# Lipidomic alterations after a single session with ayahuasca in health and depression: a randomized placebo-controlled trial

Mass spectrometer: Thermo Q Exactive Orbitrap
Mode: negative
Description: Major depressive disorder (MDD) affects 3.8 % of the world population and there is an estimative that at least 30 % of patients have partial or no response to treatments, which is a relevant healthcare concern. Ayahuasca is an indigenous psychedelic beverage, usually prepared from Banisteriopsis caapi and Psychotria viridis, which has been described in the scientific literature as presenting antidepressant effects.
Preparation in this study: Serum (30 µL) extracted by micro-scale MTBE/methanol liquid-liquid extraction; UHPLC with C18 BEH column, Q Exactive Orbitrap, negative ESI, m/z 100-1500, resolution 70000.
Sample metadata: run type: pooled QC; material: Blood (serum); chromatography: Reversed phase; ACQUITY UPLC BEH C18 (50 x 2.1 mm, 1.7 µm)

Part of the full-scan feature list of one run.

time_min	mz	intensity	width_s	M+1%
7.58	403.1971	9.3e4	16	-
7.58	285.2073	8.9e4	58	-
7.58	378.9850	7.9e4	10	-
7.59	142.9097	8.0e4	21	-
7.59	261.1343	7.1e4	18	-
7.59	184.0979	6.9e4	13	-
7.60	465.2797	1.3e5	5	-
7.60	408.8695	8.7e4	46	-
7.60	215.1653	8.5e4	38	-
7.61	213.0154	8.5e4	19	-
7.61	424.8565	7.2e4	21	-
7.61	225.1495	7.1e4	7	-
7.62	142.0121	7.4e4	18	-
7.64	141.0113	2.4e5	15	-
7.64	217.0886	1.1e5	35	-
7.64	231.9433	8.0e4	10	-
7.64	406.9361	7.0e4	17	-
7.65	448.8463	8.1e4	6	-
7.65	341.1964	7.5e4	12	-
7.66	146.9716	1.3e5	21	-
7.66	146.9598	1.3e5	8	-
7.66	625.2369	7.2e4	9	-
7.67	175.0975	8.3e4	18	-
7.67	231.0873	6.9e4	32	-
7.70	173.0454	7.7e4	61	-
7.71	224.0232	7.9e4	5	-
7.71	315.1811	7.5e4	7	-
7.71	163.0765	7.4e4	4	-
7.72	415.1974	7.5e4	10	-
7.74	183.0046	8.2e4	24	-
7.74	415.2334	7.3e4	10	-
7.75	249.1497	9.2e4	14	-
7.75	301.1656	8.2e4	11	-
7.75	100.9336	7.5e4	4	-
7.76	372.8657	9.1e4	10	-
7.76	345.1554	7.8e4	52	-
7.77	625.2362	8.0e4	4	-
7.77	376.8915	7.4e4	3	-
7.77	419.2290	6.9e4	3	-
7.78	127.0765	8.8e4	23	-
7.78	229.1444	7.5e4	4	-
7.78	274.8797	6.7e4	4	-
7.80	352.9490	1.0e5	29	-
7.80	153.0920	7.6e4	4	-
7.80	116.0798	7.6e4	26	-
7.80	255.9605	7.4e4	4	-
7.80	334.9928	7.4e4	19	-
7.80	407.1869	7.2e4	15	-
7.80	534.8215	7.2e4	6	-
7.80	494.8274	7.0e4	12	-
7.81	137.0275	3.4e5	104	-
7.81	227.0924	9.4e4	26	-
7.81	435.8607	8.5e4	18	-
7.81	361.1870	7.6e4	4	-
7.81	145.0869	7.0e4	10	-
7.81	287.1139	6.9e4	7	-
7.82	298.1564	9.9e4	23	-
7.82	255.1238	9.8e4	55	-
7.82	229.1079	9.0e4	24	-
7.82	580.3624	8.3e4	11	-
7.82	343.1760	8.3e4	30	-
7.82	219.9990	7.9e4	7	-
7.82	441.0182	7.8e4	6	-
7.83	146.9720	1.0e5	7	-
7.83	429.2124	8.3e4	9	-
7.83	331.1763	8.1e4	4	-
7.85	512.8381	8.7e4	12	-
7.85	221.0667	7.8e4	4	-
7.86	271.2281	1.3e5	28	-
7.86	257.1031	1.0e5	11	-
7.87	245.9968	1.3e5	19	-
7.88	465.5713	1.2e5	6	-
7.88	157.0505	1.1e5	19	-
7.88	598.2192	7.6e4	16	-
7.88	330.9469	7.2e4	10	-
7.88	417.3399	6.8e4	7	-
7.90	248.0800	1.5e5	10	-
7.90	241.1808	1.2e5	9	-
7.90	347.1711	9.7e4	9	-
7.90	375.1667	9.1e4	4	-
7.90	245.1030	7.1e4	22	-
7.90	165.0408	6.8e4	4	-
7.91	465.2631	1.6e5	5	-
7.91	332.8837	9.0e4	16	-
7.91	215.1652	8.8e4	4	-
7.92	449.0983	1.3e5	9	-
7.92	200.9452	1.0e5	3	-
7.92	599.2157	9.6e4	7	-
7.92	361.1869	8.6e4	10	-
7.92	381.0329	6.8e4	7	-
7.93	140.9729	1.2e5	15	-
7.93	275.0262	1.0e5	41	-
7.93	588.3062	7.7e4	8	-
7.94	375.2025	1.0e5	32	-
7.94	315.1810	8.6e4	7	-
7.94	597.2551	8.5e4	7	-
7.94	433.2091	7.1e4	4	-
7.94	313.1293	7.0e4	12	-
7.96	129.0193	1.1e5	54	-
7.96	434.9332	9.0e4	5	-
7.96	438.2781	9.0e4	14	-
7.97	845.6105	2.1e5	16	-
7.97	200.1738	1.5e5	20	-
7.97	239.1288	1.2e5	15	-
7.97	389.1820	1.1e5	15	-
7.97	225.1131	1.1e5	10	-
7.97	182.9885	1.0e5	17	-
7.97	471.2622	8.1e4	24	-
7.98	475.2537	9.9e4	4	-
7.98	100.9336	9.6e4	7	-
7.98	319.0337	8.1e4	11	-
7.99	403.1966	1.2e5	7	-
7.99	298.2469	9.7e4	14	-
8.01	216.0043	1.1e5	34	-
8.01	341.1962	1.0e5	11	-
8.01	415.1975	8.3e4	12	-
8.01	301.1293	8.2e4	7	-
8.02	137.0274	3.7e5	8	-
8.02	567.2244	3.0e5	44	-
8.02	465.2531	1.6e5	6	-
8.02	141.0921	1.1e5	25	-
8.02	854.5927	1.1e5	4	-
8.02	397.3318	1.1e5	19	-
8.02	217.1080	1.0e5	52	-
8.02	131.0713	1.0e5	7	-
8.02	415.2332	9.7e4	21	-
8.02	302.9989	8.2e4	7	-
8.02	365.8884	6.7e4	5	-
8.03	173.0455	1.1e5	15	-
8.03	116.0800	9.2e4	22	-
8.03	269.1395	7.0e4	6	-
8.04	259.1187	1.1e5	21	-
8.04	358.9457	9.0e4	7	-
8.04	445.2430	8.8e4	21	-
8.04	118.9182	8.1e4	7	-
8.04	214.1895	7.9e4	7	-
8.04	224.9930	7.1e4	7	-
8.06	375.1660	1.4e5	15	-
8.06	479.2870	9.9e4	11	-
8.06	229.1443	7.7e4	6	-
8.07	597.2178	2.3e5	25	-
8.07	285.2072	1.1e5	16	-
8.07	163.0400	1.0e5	72	-
8.07	301.0107	9.4e4	5	-
8.07	410.1634	9.0e4	9	-
8.07	223.0278	7.0e4	10	-
8.08	202.0295	1.5e5	8	-
8.08	113.0608	1.2e5	27	-
8.08	126.9871	9.8e4	17	-
8.08	843.5896	9.6e4	9	-
8.08	325.2383	8.6e4	5	-
8.09	468.2466	2.3e5	4	-
8.09	425.0544	9.9e4	6	-
8.11	375.8941	1.6e5	20	-
8.11	393.1713	1.3e5	7	-
8.11	599.2148	1.2e5	13	-
8.11	408.2864	1.1e5	6	-
8.11	209.0043	1.0e5	7	-
8.12	624.2359	2.1e5	34	57
8.12	445.2674	1.7e5	9	-
8.12	778.5877	1.6e5	6	-
8.12	140.9717	1.5e5	24	-
8.12	283.1916	1.3e5	27	-
8.12	162.0197	1.2e5	19	-
8.12	259.1552	1.1e5	24	-
8.12	452.0730	1.1e5	11	-
8.12	442.9792	1.0e5	5	-
8.12	229.0446	9.2e4	7	-
8.12	597.2557	8.4e4	4	-
8.13	549.2593	1.7e5	19	-
8.13	287.0446	1.1e5	3	-
8.14	101.0608	2.1e5	47	-
8.14	224.0233	1.5e5	33	-
8.14	283.1553	1.1e5	17	-
8.15	345.1554	1.4e5	13	-
8.15	685.6001	1.3e5	14	-
8.15	431.2283	1.3e5	25	-
8.15	401.2184	1.3e5	26	-
8.15	661.5502	1.3e5	14	-
8.15	343.1759	1.2e5	17	-
8.15	438.2780	1.1e5	7	-
8.17	300.2625	1.6e5	28	-
8.17	298.2470	1.3e5	6	-
8.17	257.1395	1.3e5	24	-
8.17	543.3206	1.3e5	4	-
8.17	453.3945	1.0e5	4	-
8.18	137.0274	3.7e5	4	-
8.18	465.0329	2.5e5	17	-
8.18	126.9050	1.8e5	54	-
8.18	112.0016	1.4e5	21	-
8.18	186.1135	1.4e5	18	-
8.18	389.1819	1.3e5	4	-
8.18	529.2693	1.2e5	8	-
8.18	466.5767	1.1e5	4	-
8.18	341.1955	8.9e4	4	-
8.19	688.3641	1.4e5	8	-
8.19	641.2609	1.3e5	9	-
8.19	243.1601	1.2e5	35	-
8.19	345.1919	8.1e4	5	-
8.20	548.2576	3.2e5	38	-
